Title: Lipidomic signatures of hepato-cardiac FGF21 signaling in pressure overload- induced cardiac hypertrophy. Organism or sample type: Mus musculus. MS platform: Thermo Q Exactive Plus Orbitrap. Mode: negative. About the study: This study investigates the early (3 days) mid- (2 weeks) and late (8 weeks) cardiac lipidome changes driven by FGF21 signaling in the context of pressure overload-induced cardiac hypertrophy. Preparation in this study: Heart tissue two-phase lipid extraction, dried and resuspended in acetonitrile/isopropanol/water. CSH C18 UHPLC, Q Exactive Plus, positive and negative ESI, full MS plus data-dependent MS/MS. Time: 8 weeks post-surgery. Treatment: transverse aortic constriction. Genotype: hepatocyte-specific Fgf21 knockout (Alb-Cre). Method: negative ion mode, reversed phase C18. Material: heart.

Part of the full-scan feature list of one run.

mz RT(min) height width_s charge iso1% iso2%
946.5859 10.91 1.6e5 25 1 67 -
822.5806 10.91 1.5e5 20 - - -
279.1716 10.91 9.6e4 35 - - -
154.9913 10.91 7.1e4 132 - - -
543.0467 10.91 6.8e4 45 - - -
451.0027 10.91 6.3e4 32 - - -
474.2865 10.91 6.3e4 19 - - -
423.0083 10.91 6.2e4 48 - - -
164.8879 10.92 1.7e5 23 - - -
162.8873 10.92 9.9e4 18 - - -
253.1194 10.92 6.8e4 84 - - -
174.9977 10.92 6.1e4 10 - - -
850.6016 10.94 1.2e5 26 - - -
291.0074 10.94 1.1e5 8 - - -
870.6238 10.94 7.1e4 14 - - -
981.5383 10.96 2.3e5 21 1 58 30
725.6427 10.96 1.5e5 20 - - -
900.5960 10.96 1.1e5 23 1 52 -
341.8579 10.96 9.9e4 26 - - -
836.6205 10.96 9.5e4 21 - - -
487.0208 10.96 7.7e4 87 - - -
449.0238 10.96 6.1e4 58 - - -
163.9123 10.96 5.9e4 23 - - -
160.8876 10.97 6.0e4 15 - - -
381.0202 10.98 6.2e4 5 - - -
194.9878 11.00 6.0e4 104 - - -
255.0261 11.01 6.0e4 40 - - -
746.6156 11.03 1.0e5 13 - - -
342.8557 11.06 1.2e5 46 - - -
293.1797 11.06 5.9e4 10 - - -
230.9879 11.08 6.3e4 20 - - -
193.9258 11.10 1.1e5 243 - - -
265.0106 11.10 6.4e4 172 - - -
768.5560 11.11 1.4e5 12 - - -
844.5951 11.11 1.1e5 11 - - -
308.9981 11.11 7.4e4 71 - - -
627.5324 11.12 1.7e5 10 1 45 -
724.5198 11.13 9.8e4 7 1 54 -
160.9727 11.14 7.5e4 30 - - -
769.5593 11.15 7.6e4 13 - - -
